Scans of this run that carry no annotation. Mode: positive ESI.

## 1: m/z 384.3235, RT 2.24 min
m/z,I(rel)
59.0515,248
59.0621,423
117.0912,111
149.0225,147
173.1208,94
175.1325,375
203.1261,114
205.0870,126
231.1586,128
251.1921,163
289.2239,112
309.2269,462
324.2043,117
337.2094,108
365.2496,91
367.2716,999
371.1931,112
371.2076,231
382.2084,155
382.2411,357
382.2773,537
384.3251,512

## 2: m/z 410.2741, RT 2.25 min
m/z,I(rel)
87.0455,44
101.0620,42
132.1385,44
149.0223,999
167.0353,132
231.1541,28
233.1689,41
271.1898,46
279.1604,71
302.1389,45
309.2303,74
327.1765,23
367.2688,188
371.2003,31
371.2215,24
382.2541,26
382.2835,78
384.2462,32
384.2971,50
384.3307,146
391.2887,161
410.2723,124

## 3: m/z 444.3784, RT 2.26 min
m/z,I(rel)
59.0625,725
175.1310,290
203.1247,384
309.2318,158
367.2731,841
384.3422,352
395.2634,798
409.2598,280
409.2807,269
410.2369,159
410.2596,273
410.2959,188
412.2900,999
423.2776,139
426.2496,151
426.2664,195
426.3141,769
427.3115,232
440.2314,188
440.2887,945
440.3221,614
444.3762,466

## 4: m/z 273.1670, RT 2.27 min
m/z,I(rel)
57.0718,12
59.0632,56
88.1145,21
123.0812,24
143.0475,26
179.1059,145
235.1709,530
255.2495,18
256.2641,70
273.1648,999

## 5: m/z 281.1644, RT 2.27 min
m/z,I(rel)
121.0277,67
122.0298,45
123.0337,42
149.0234,480
150.0262,834
151.0286,999
179.1055,58
205.0896,43
206.0855,60
207.0897,116
235.1688,171
272.3019,24
273.1382,28
273.1680,727
281.1676,123

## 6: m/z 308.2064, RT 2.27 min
m/z,I(rel)
59.0536,29
101.0599,90
122.0330,41
123.0313,30
129.0529,23
149.0238,512
150.0256,828
151.0284,999
151.0947,48
179.1105,27
205.0863,48
207.0914,127
218.1083,25
235.1632,93
235.1737,29
273.1272,23
273.1640,562
281.1672,125
290.1801,23
308.2052,87

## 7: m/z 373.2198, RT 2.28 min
m/z,I(rel)
59.0630,140
149.0180,101
150.0272,150
151.0254,118
175.1341,187
203.1330,98
233.0324,112
235.1682,120
251.0501,175
273.1689,647
291.2776,141
309.2318,224
310.2342,170
313.1969,98
327.0144,83
327.0773,523
327.2653,116
337.2241,999
354.2513,645
354.2920,156
354.3298,320
373.2213,944

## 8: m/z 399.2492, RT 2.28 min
m/z,I(rel)
57.0718,57
59.0632,129
173.1167,61
175.1333,105
199.0757,111
207.0932,62
273.1660,469
299.1703,186
309.2179,139
310.2299,123
327.0061,104
327.0810,357
327.1454,78
327.1900,52
337.2191,721
338.9607,53
354.2309,128
354.2491,210
354.2810,122
356.1230,68
373.1640,69
373.2155,999

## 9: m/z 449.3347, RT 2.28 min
m/z,I(rel)
59.0635,684
150.0262,102
174.9963,110
199.0784,209
203.1249,163
273.1661,589
299.1548,236
299.1736,277
309.2277,156
310.2230,167
310.2466,146
327.0779,519
327.1753,107
337.2245,690
337.2513,316
354.2581,624
354.3300,223
373.2200,999
399.2029,107
399.2525,315
399.3065,291
399.3274,237

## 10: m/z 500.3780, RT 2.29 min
m/z,I(rel)
59.0522,222
117.0913,76
175.1317,293
233.1763,132
273.1697,188
291.2149,201
299.1656,108
327.0773,156
337.2243,325
354.2552,433
373.2205,501
399.2436,180
399.2969,78
399.3088,196
399.3388,91
449.2681,100
449.3175,83
449.3609,100
483.3477,531
498.3377,999
498.3719,350
500.3723,703

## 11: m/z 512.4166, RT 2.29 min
m/z,I(rel)
101.0593,87
133.0831,114
175.1321,156
217.1412,107
233.1772,125
273.1631,94
327.0732,120
327.2010,367
337.2303,104
354.2739,86
373.2255,206
399.2437,102
399.3137,125
449.2890,118
483.3547,509
495.3813,76
498.2901,75
498.3389,999
498.4169,102
500.2687,69
500.3786,859
512.4103,764

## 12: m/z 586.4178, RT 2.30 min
m/z,I(rel)
133.0857,43
175.1291,62
203.1241,54
233.1777,92
327.1975,324
337.2205,87
373.2103,157
399.2502,63
399.3175,95
449.3250,60
483.3424,123
483.3615,82
495.3740,160
498.3207,200
498.3529,175
500.3531,100
500.3871,252
512.2896,113
512.3432,999
512.4148,658
569.3878,62
586.4180,219

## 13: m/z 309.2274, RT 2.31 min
m/z,I(rel)
55.0186,45
57.0333,135
59.0522,999
59.0759,31
101.0571,82
117.0904,110
117.0948,116
123.0800,23
127.0841,356
175.1277,27
178.9606,27
184.1036,55
193.1507,28
208.1071,118
222.9863,30
226.1250,92
226.1398,92
251.1859,162
267.1427,100
291.2551,139
292.2614,139

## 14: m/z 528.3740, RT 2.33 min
m/z,I(rel)
175.1339,40
195.1208,110
203.1272,31
298.3486,23
309.2361,27
377.3276,93
386.3977,999
394.2307,57
394.2925,55
394.3488,90
511.3435,96
528.3682,283

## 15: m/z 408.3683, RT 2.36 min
m/z,I(rel)
149.0198,37
195.1223,70
250.1792,22
301.1419,109
342.3723,999
391.3422,33
396.2617,116

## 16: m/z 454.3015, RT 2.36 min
m/z,I(rel)
101.0591,43
149.0218,35
195.1239,92
217.1419,34
250.1705,32
301.1417,117
342.3718,999
391.3428,39
396.2632,175
396.3062,23
408.3114,37
413.2767,25
454.3011,237

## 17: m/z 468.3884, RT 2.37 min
m/z,I(rel)
115.0731,23
133.0850,57
175.1336,42
177.1114,50
195.1233,63
283.1725,83
301.1424,168
342.3730,999
391.2785,24
391.3373,54
396.2652,88
408.2982,27
408.3728,41
413.2640,20
413.2794,25
451.3450,24
454.2622,40
454.2994,286
454.3385,39
468.3887,214

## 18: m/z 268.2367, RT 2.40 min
m/z,I(rel)
57.0380,87
59.0518,823
84.0797,91
87.0452,56
88.1131,37
110.0578,21
115.0778,43
121.0277,98
142.0868,47
143.1496,166
149.0216,498
152.0611,49
152.1057,135
167.1497,26
167.1574,77
175.1317,184
209.0870,29
209.1600,287
251.0454,236
251.1276,189
251.1846,999
251.2266,63

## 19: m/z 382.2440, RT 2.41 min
m/z,I(rel)
59.0517,124
87.0458,189
101.0558,84
115.0761,171
173.1136,132
175.1321,178
203.1072,137
203.1265,130
231.1560,177
233.1799,127
251.0569,95
251.1829,300
277.1650,133
294.2006,176
294.2198,125
303.1949,122
309.2282,999
322.2243,119
326.2562,120
347.2388,124
365.2025,89
382.2433,267

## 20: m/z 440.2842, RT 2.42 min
m/z,I(rel)
59.0503,153
87.0453,245
173.1186,167
177.1115,218
203.1263,291
239.1497,251
251.1792,170
261.1690,145
277.1655,165
309.2309,999
326.2565,153
347.2452,167
365.2521,143
382.2411,735
382.2591,299
382.2931,268
407.3189,341
407.3304,261
424.2700,199
424.2907,439
424.3557,618
440.2866,529

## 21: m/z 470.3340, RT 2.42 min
m/z,I(rel)
59.0511,115
175.1335,129
177.1125,59
203.1258,183
231.1650,74
233.1787,67
239.1516,106
251.1813,61
285.1754,66
294.2034,109
309.2268,364
382.2369,128
382.2681,72
382.2876,224
395.2604,94
407.3417,69
424.2748,220
424.3045,155
424.3710,55
440.2900,999
453.2982,183
470.3300,413

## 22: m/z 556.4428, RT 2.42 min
m/z,I(rel)
133.0860,110
175.1312,152
177.1106,91
203.1263,206
231.1559,130
233.1751,106
251.1835,81
309.2284,432
371.2317,260
382.2473,229
382.2781,81
382.2915,91
395.2614,109
407.3314,75
424.2556,81
424.2854,214
425.3187,84
440.2834,806
440.3217,457
453.2316,134
453.3141,368
470.3345,999

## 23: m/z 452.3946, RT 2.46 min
m/z,I(rel)
133.0860,310
149.0226,305
151.0968,185
177.1133,160
195.1234,650
208.1337,173
239.1458,877
251.0497,999
251.0872,205
279.0932,232
279.1567,267
363.1762,147
363.2512,175
363.3105,426
380.1863,168
380.2275,384
380.2640,907
380.2848,410
399.3221,135
417.3269,299
435.3568,298
452.3910,970

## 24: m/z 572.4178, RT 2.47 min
m/z,I(rel)
177.1141,59
239.1479,38
299.1537,44
327.1854,36
327.2006,261
327.2910,37
380.2281,32
380.2704,72
397.2943,31
399.3285,24
425.3251,264
435.3626,49
435.3824,28
452.2422,25
452.3786,61
452.4019,68
494.3663,50
495.3085,24
495.3986,70
512.3443,999
512.4175,549
572.4099,363

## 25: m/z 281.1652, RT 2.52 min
m/z,I(rel)
121.0287,59
122.0327,65
123.0328,34
149.0221,651
150.0259,860
151.0278,999
179.1041,84
205.0864,23
206.0855,97
207.0924,123
235.1684,286
281.1639,74

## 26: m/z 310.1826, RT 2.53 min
m/z,I(rel)
59.0524,35
87.0462,38
101.0606,188
117.0908,29
122.0323,30
149.0232,719
150.0261,785
151.0284,999
159.0609,40
159.1014,32
179.1061,64
205.0841,32
207.0872,145
217.1437,35
235.1705,254
265.1924,31
281.1505,36
281.1677,93
281.1829,77
293.1599,54
293.1940,184
310.1795,39

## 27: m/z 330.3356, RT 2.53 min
m/z,I(rel)
91.0540,376
149.0212,999
150.0259,328
151.0275,359
179.1042,49
205.0878,213
206.0884,67
207.0892,123
235.1672,259
245.2289,62
250.1669,40
275.1490,63
281.1569,65
281.1721,107
293.1555,57
293.1911,189
295.2632,54
310.1701,37
310.2329,87
310.3006,35
313.1425,280
330.3395,231

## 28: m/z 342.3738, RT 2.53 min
m/z,I(rel)
72.0815,23
90.0922,11
149.0220,197
150.0259,34
151.0289,51
205.0860,55
206.0863,8
207.0933,25
235.1692,39
281.1697,14
281.1807,12
293.1923,77
301.1412,142
310.2261,25
310.3158,15
313.1442,93
313.1841,8
313.2746,18
330.1589,23
330.1996,15
330.3372,68
342.3729,999

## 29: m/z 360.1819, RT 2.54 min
m/z,I(rel)
149.0208,43
163.0744,262
205.0821,25
293.1889,37
301.1406,178
313.1418,56
330.3366,50
342.3707,999
343.1528,38

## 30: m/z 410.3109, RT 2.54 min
m/z,I(rel)
59.0512,23
59.0623,21
87.0461,29
101.0585,25
115.0772,38
132.1378,70
163.0751,345
175.1335,22
203.1241,25
232.9672,22
250.9794,33
293.1767,21
293.1964,29
301.1417,210
313.1362,58
330.1883,22
330.3402,52
342.3739,999
343.1598,34
360.2083,130
360.3747,58
410.3115,88

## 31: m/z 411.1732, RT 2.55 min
m/z,I(rel)
59.0630,39
87.0442,28
132.1383,71
163.0731,138
175.1295,55
179.0848,54
194.1050,54
203.1284,35
233.1741,39
293.1889,63
298.1801,28
301.1400,160
301.1628,36
330.3337,57
342.3723,999
343.1516,140
360.2097,117
360.2882,35
360.3699,51
393.2256,68
393.2538,41
411.1705,941

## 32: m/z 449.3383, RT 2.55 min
m/z,I(rel)
59.0627,374
163.0744,37
179.0807,49
194.1084,38
289.0890,45
301.1382,67
301.1583,32
305.1026,32
342.3713,464
343.1435,34
360.1858,29
360.2040,28
360.3819,56
410.2740,501
410.3218,39
411.1297,31
411.1722,999
411.2218,49
411.2643,52
411.2888,139
411.3225,28
414.3033,35

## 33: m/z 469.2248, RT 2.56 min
m/z,I(rel)
59.0615,131
133.0815,31
179.0862,38
194.1069,29
283.1696,50
284.1820,89
293.1878,26
301.1373,45
342.3731,349
394.2225,31
410.2705,378
410.2928,95
410.3190,70
411.1738,999
411.2796,91
411.3148,65
449.1958,90
449.3106,174
449.3268,209
449.3549,204
449.3975,71
469.2190,81

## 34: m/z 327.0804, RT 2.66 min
m/z,I(rel)
59.0518,34
98.9847,32
152.0638,49
155.0796,21
174.9923,38
215.1264,90
233.0407,56
250.9995,43
256.2628,21
273.1082,32
273.1283,49
273.1672,999
310.2348,89
327.0785,247

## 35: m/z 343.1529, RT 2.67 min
m/z,I(rel)
59.0639,38
152.0606,78
153.0728,29
163.0748,198
174.9901,93
228.0872,43
233.0374,98
250.9973,91
251.0443,79
273.1180,33
273.1667,999
273.2089,26
300.9786,26
302.1447,305
310.2327,177
327.0125,68
327.0771,611
327.1764,109
327.1978,47
327.2391,27
327.2618,64
327.2867,48

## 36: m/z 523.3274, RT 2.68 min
m/z,I(rel)
251.0470,46
273.1666,88
279.0902,32
301.1420,68
302.1433,57
327.0774,68
327.1793,43
343.1660,64
343.2071,49
343.3765,126
363.2935,31
380.2107,27
380.2316,25
380.2593,87
380.2838,38
380.3283,26
380.3517,29
396.2678,147
413.2024,43
413.2666,999
413.3233,280
463.2959,52

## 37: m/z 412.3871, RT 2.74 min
m/z,I(rel)
59.0510,52
59.0621,61
87.0463,63
117.0899,21
149.0229,999
175.1333,48
203.1278,40
205.0867,37
209.0807,20
219.0617,38
233.1763,31
279.1604,36
309.2197,65
337.2256,144
354.2518,66
354.3373,23
367.2828,28
395.2685,98

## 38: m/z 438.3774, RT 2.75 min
m/z,I(rel)
133.0880,100
149.0220,192
175.1335,136
203.1254,137
217.1414,85
233.1763,102
239.1509,206
337.2225,204
354.2393,68
355.3416,51
385.1597,60
395.2618,368
409.2423,108
409.2829,805
412.2048,69
412.2927,415
421.2678,56
421.3537,56
426.2216,70
426.2674,342
426.3015,999
438.3720,192

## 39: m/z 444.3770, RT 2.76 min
m/z,I(rel)
59.0634,966
177.1102,106
203.1227,83
239.1460,358
337.2189,154
354.2572,174
367.2748,122
378.1304,108
395.2655,159
409.2819,999
412.2896,684
421.3550,223
426.2544,216
426.2754,216
426.3040,848
426.3632,89
427.3316,93
427.3763,76
438.2675,320
438.2993,525
438.3802,660
444.3774,536

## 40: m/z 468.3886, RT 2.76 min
m/z,I(rel)
133.0885,388
177.1127,345
203.1269,271
239.1513,386
283.1756,999
337.2159,464
395.2548,251
395.2766,267
409.2818,784
412.2992,449
421.3518,460
426.2269,301
426.3006,945
426.3175,479
438.2554,359
438.3058,640
438.3854,375
444.2578,314
444.3092,304
444.3435,270
444.3723,611
444.4051,526

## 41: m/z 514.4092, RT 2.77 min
m/z,I(rel)
125.0250,169
171.0273,297
203.1287,113
227.0886,156
239.1523,130
283.1761,534
409.2773,463
412.2907,122
426.2733,171
426.3043,255
438.3033,248
444.3816,322
451.3530,106
451.3878,200
468.2700,223
468.3162,999
468.3808,851
468.4189,164
479.3764,106
497.3510,112
497.3862,242
514.4083,556

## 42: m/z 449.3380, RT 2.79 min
m/z,I(rel)
59.0622,458
149.0232,118
274.9793,31
292.9846,44
340.3578,35
341.0932,255
358.1172,32
358.3667,999
419.2432,107
419.3121,89
419.3531,39
449.3399,133

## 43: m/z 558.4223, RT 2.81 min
m/z,I(rel)
184.0725,136
520.3786,63
538.3848,999
541.3962,30
558.4178,115

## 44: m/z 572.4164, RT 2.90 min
m/z,I(rel)
294.2078,15
299.1487,129
327.1819,54
397.2923,47
425.3263,516
439.3421,15
555.4012,18
572.4141,999

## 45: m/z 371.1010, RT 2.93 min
m/z,I(rel)
59.0625,999
73.0465,25
111.0413,22
128.9525,34
129.0567,47
147.0676,28
184.9617,29
241.1758,28
259.1900,44
268.2737,27
268.9743,89
268.9947,22
283.0356,28
285.0121,130
354.3412,34
355.0688,245
371.0964,82

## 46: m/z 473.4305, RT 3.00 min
m/z,I(rel)
59.0626,87
88.1129,958
149.0237,110
150.0908,35
178.1181,56
192.1356,38
195.1227,128
206.1516,64
220.1695,37
222.1832,48
236.1620,345
248.1612,41
250.1767,761
266.1726,321
362.3040,212
391.2808,170
391.3375,174
406.2935,236
408.3089,999
408.3639,91
415.2779,32
473.4313,948

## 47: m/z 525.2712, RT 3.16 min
m/z,I(rel)
213.0042,97
253.2516,73
271.2608,36
301.1402,32
327.2884,613
345.2970,289
362.3239,44
367.2848,25
391.2141,150
409.2220,41
465.2483,999
465.3119,103
525.2728,302

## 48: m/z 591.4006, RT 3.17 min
m/z,I(rel)
59.0633,44
213.0054,57
327.2899,212
345.3007,126
362.3268,22
367.2848,30
391.2126,127
405.2304,33
409.2182,50
465.2504,999
465.3170,63
525.2717,344
525.3652,29
525.3917,21
525.4431,23
531.2785,25
533.3466,201
591.3962,406

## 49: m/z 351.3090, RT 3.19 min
m/z,I(rel)
152.0605,17
174.9953,14
233.0367,22
251.0008,22
251.0454,20
253.2471,27
271.2635,21
303.1493,21
310.2275,25
327.0081,41
327.0762,232
327.2063,14
327.2423,15
327.2895,566
351.3076,999

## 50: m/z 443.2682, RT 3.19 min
m/z,I(rel)
309.2129,32
327.2175,165
345.2291,56
351.3050,27
367.2811,999
383.2477,32
426.3167,29
427.3094,20
443.2625,273

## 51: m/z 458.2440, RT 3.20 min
m/z,I(rel)
309.2044,32
327.2188,308
327.2850,29
345.2314,139
351.3041,29
367.2803,999
383.2399,27
426.3174,40
427.2880,44
443.2640,321
443.3287,51
443.3506,50
458.2382,36

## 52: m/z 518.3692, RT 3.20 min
m/z,I(rel)
159.0642,280
205.9941,42
327.2233,297
327.2855,79
342.1989,28
345.2296,124
367.2811,999
381.2991,232
383.2465,45
426.3047,33
426.3241,29
427.2732,34
427.3271,35
440.2424,38
441.3170,75
443.2214,28
443.2644,381
443.3378,107
458.2484,93
458.2934,33
501.3592,24
518.3745,178

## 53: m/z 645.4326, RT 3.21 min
m/z,I(rel)
149.0220,32
205.0854,39
279.1589,130
301.1405,999
327.2255,24
367.2813,128
381.2967,43
443.2638,31
518.3625,23
579.3016,58
645.4368,33

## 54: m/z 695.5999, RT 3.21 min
m/z,I(rel)
279.1562,77
301.1409,999
351.3077,154
367.2815,139
381.2991,30
413.2667,523
443.2613,25
458.2433,26
518.3747,22
579.2908,78
579.3256,23
579.3863,30
579.4471,24
580.5176,21
580.5401,38
645.4029,29
645.4410,27
645.4767,44
691.4136,128
691.4633,46
695.6068,69

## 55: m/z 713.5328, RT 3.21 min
m/z,I(rel)
279.1597,97
301.1400,999
351.3086,454
367.2762,175
368.2826,156
369.2837,58
413.2676,483
443.2501,43
458.2262,50
518.3905,37
579.2883,59
579.3075,56
580.5364,114
580.5582,31
645.3588,32
645.4291,77
645.4592,35
678.5599,30
691.4150,207
695.4755,43
695.6013,128
713.5416,106

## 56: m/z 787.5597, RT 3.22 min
m/z,I(rel)
279.1520,71
301.1394,999
345.2305,54
351.3109,421
367.2791,321
368.2832,237
369.2896,219
381.2975,62
413.2700,612
426.3313,105
443.2651,326
443.2995,73
580.5341,193
645.4412,141
678.5626,45
691.4126,182
691.4659,72
695.5344,46
695.5940,189
713.5258,277
713.5981,66
727.5441,261

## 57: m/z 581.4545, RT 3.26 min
m/z,I(rel)
59.0641,37
279.1585,20
301.1389,88
302.1446,58
303.1470,52
391.2824,128
463.2988,44
523.1901,20
523.3239,270
523.3817,21
545.2271,24
545.2996,35
545.3841,999
545.4391,28
581.4470,65

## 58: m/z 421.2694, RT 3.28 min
m/z,I(rel)
143.1169,63
149.0226,999
150.0903,82
167.0332,143
169.0243,107
178.1194,81
192.1377,83
195.1233,199
206.1508,98
220.1698,66
236.1625,470
244.1918,77
250.1784,819
266.1733,238
279.1642,82
294.1649,90
362.3055,200
391.2827,478
391.3399,217
408.3073,569
408.3731,113
421.2735,74

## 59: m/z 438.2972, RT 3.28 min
m/z,I(rel)
113.0018,88
133.0867,54
149.0235,123
169.0258,999
171.1330,44
195.1200,67
206.1570,39
236.1600,181
239.1469,67
245.1778,38
250.1788,321
266.1775,77
279.1597,45
362.3002,94
391.2840,184
391.3496,112
408.3050,190
408.3268,41
421.2144,90
421.2693,790
421.3289,251
421.3657,81

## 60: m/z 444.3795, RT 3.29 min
m/z,I(rel)
59.0631,999
169.0251,392
203.1242,40
236.1604,50
239.1493,55
250.1803,91
266.1739,31
362.3015,29
378.1315,30
391.2806,85
391.3465,25
408.3027,70
421.2303,36
421.2720,384
421.3215,57
421.3503,59
427.3154,34
438.2961,197
438.3658,20
438.3787,24
438.4029,29
444.3791,679

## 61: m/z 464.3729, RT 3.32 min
m/z,I(rel)
59.0663,32
74.0979,999
88.1126,55
145.1003,33
149.0258,45
150.0424,26
171.1391,289
223.0600,52
353.8471,39
423.3437,43
464.3660,341

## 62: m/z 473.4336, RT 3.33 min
m/z,I(rel)
59.0624,349
88.1112,394
171.1400,254
195.0433,53
223.0677,118
225.0408,127
267.0285,49
301.1389,186
361.0157,61
413.2553,100
413.2719,299
414.2669,107
431.0908,59
447.1351,128
447.2873,64
464.1324,65
464.2540,81
464.2882,89
464.3210,390
464.3695,999
464.4180,89
473.4312,451

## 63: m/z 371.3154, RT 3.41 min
m/z,I(rel)
55.0558,32
57.0729,91
59.0629,671
71.0870,96
83.0485,30
88.1118,22
101.0593,105
111.0431,195
129.0538,913
141.0111,28
143.0707,30
147.0658,760
178.0419,54
218.0391,25
241.1808,343
259.1919,377
261.1141,348
261.1351,87
261.1502,52
268.9725,28
354.3761,32
371.3125,999

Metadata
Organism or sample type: Mus musculus
Run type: standard
Material: lipid standards
Method: QTOF positive mode
Project: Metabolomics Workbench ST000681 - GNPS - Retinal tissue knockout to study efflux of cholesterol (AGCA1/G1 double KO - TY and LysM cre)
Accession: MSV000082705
